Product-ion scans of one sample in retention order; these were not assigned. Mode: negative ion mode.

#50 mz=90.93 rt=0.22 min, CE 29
70.95:1 88.70:2 90.79:100

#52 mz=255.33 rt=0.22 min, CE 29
136.15:6 209.13:3 212.86:6 227.39:8 228.01:5 228.79:10 237.27:47 238.32:15 245.52:6 255.31:100

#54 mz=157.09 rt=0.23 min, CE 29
110.74:1 111.94:1 112.77:5 113.96:1 128.93:1 139.02:4 156.96:100

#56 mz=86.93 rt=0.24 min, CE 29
86.00:17 86.81:100

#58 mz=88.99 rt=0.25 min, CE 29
87.91:7 88.89:100

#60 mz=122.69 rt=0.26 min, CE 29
58.63:4 59.81:5 60.93:1 77.84:13 93.62:5 94.94:1 104.01:5 104.88:2 108.02:1 122.96:100

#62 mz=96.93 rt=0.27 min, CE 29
52.74:3 96.65:100

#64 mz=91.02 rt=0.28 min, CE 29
75.07:1 88.78:1 90.72:100

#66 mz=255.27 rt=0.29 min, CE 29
172.07:7 196.14:14 196.96:5 206.05:6 210.99:19 234.10:7 237.09:47 238.10:8 242.26:15 255.09:100

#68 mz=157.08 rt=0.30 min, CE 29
111.08:1 112.89:5 128.88:1 138.92:5 139.84:2 157.02:100

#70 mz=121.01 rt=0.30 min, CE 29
76.91:1 87.95:1 91.75:2 92.81:17 100.86:2 102.85:5 120.76:100

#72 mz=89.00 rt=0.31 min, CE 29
58.89:1 88.76:100

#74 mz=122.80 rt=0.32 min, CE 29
58.89:4 77.70:8 93.85:4 101.74:3 103.87:5 104.81:6 105.63:3 122.99:100

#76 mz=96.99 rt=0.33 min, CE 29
52.78:4 96.76:100

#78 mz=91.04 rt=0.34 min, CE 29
89.84:14 90.66:100

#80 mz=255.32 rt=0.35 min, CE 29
144.68:9 171.21:6 195.14:5 210.87:18 212.54:5 236.97:57 238.15:20 241.04:15 241.77:21 255.22:100

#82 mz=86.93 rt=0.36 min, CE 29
85.85:11 86.79:100

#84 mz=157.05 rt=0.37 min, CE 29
110.91:1 112.91:4 127.12:1 137.96:1 138.95:3 156.91:100

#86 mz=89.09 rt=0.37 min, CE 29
70.96:1 88.75:100

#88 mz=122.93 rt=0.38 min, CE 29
58.86:3 59.92:2 77.85:8 79.40:5 93.72:4 94.98:3 104.97:9 105.65:4 122.75:100

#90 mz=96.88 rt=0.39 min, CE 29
52.69:3 96.73:100

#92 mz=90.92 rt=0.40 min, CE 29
88.90:1 90.79:100

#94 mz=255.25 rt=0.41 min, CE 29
211.19:19 212.46:7 235.74:8 236.94:26 237.94:13 239.11:6 240.81:13 241.53:5 247.15:8 255.23:100

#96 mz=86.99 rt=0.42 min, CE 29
85.83:9 86.75:100

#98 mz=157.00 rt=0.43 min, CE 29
110.64:2 111.89:1 112.80:5 127.10:1 137.85:2 138.93:4 156.97:100

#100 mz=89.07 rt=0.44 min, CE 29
58.93:1 88.73:100

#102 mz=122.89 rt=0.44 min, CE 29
58.76:10 60.96:2 77.99:4 79.70:3 103.86:8 104.95:5 122.83:100

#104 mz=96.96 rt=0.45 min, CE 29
52.67:4 64.00:1 96.74:100

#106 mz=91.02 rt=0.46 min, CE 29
71.95:1 88.85:1 90.67:100

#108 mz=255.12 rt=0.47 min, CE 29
193.25:7 211.06:22 212.25:8 219.15:8 223.33:13 226.02:15 236.35:32 237.19:42 238.11:6 255.24:100

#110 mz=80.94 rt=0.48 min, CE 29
80.63:100

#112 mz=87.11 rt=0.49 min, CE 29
86.75:100

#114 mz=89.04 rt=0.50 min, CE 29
88.00:7 88.83:100

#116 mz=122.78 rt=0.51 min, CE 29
76.99:1 77.96:4 93.68:8 102.99:1 104.04:6 104.98:7 122.85:100

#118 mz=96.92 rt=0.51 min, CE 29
52.78:2 96.68:100

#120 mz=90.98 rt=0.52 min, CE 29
71.08:1 88.87:1 90.91:100

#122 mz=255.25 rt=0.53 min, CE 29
162.12:4 168.08:4 184.89:3 196.97:5 210.14:5 211.25:9 228.18:6 237.20:55 241.89:4 255.29:100

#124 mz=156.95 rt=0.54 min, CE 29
110.87:1 112.89:5 139.07:3 139.90:1 157.00:100

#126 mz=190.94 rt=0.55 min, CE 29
110.85:100 128.85:2 172.83:33

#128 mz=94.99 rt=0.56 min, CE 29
58.66:1 85.82:1 94.85:100

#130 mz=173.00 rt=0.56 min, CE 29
84.90:3 110.78:52 128.83:100

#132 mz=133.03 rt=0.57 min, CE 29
70.92:1 86.93:1 114.95:14 132.76:100

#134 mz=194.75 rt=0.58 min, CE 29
96.67:100 132.80:36

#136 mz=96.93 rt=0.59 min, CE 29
96.65:100

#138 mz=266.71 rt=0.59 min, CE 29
132.95:100

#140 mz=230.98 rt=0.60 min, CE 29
96.88:58 132.79:100

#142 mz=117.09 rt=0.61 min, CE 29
72.86:1 98.98:1 116.85:100

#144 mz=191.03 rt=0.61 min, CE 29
110.77:100 128.79:2 172.81:30

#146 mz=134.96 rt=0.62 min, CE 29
74.77:3 88.93:4 90.66:1 115.85:4 116.83:9 134.82:100

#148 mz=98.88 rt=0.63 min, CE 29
54.70:2 98.79:100

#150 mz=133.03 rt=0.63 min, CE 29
86.76:1 87.91:2 114.06:1 114.76:25 132.76:100

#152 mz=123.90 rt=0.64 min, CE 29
61.72:100 79.56:66 123.77:99

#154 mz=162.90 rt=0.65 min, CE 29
61.68:52 117.71:100 118.84:5 162.90:79

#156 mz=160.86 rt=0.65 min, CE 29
116.87:100

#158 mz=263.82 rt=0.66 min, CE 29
162.83:100 218.70:13 219.72:2

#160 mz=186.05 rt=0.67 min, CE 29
90.92:19 91.78:27 92.81:21 115.90:18 123.93:55 147.04:44 147.97:49 165.91:31 166.99:100 167.97:60

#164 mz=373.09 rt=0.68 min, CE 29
116.87:2 123.96:5 167.04:4 168.09:3 184.10:3 185.01:35 185.91:100 187.11:4 283.08:3 311.02:7

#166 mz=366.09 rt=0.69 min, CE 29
112.93:3 118.80:3 143.02:3 160.84:5 178.90:100 179.84:2 185.00:7 186.03:19 276.16:7 277.20:3

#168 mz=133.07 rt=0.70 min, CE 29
114.79:24 132.87:100

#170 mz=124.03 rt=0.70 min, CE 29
61.76:100 79.21:21 79.82:55 104.92:3 123.81:16

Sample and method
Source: Nicotiana tabacum
Material: leaf
Strain: White Burley
Method: LC-MS negative ion mode, Thermo LTQ
Title: M-CMV infected Nicotiana tabacum
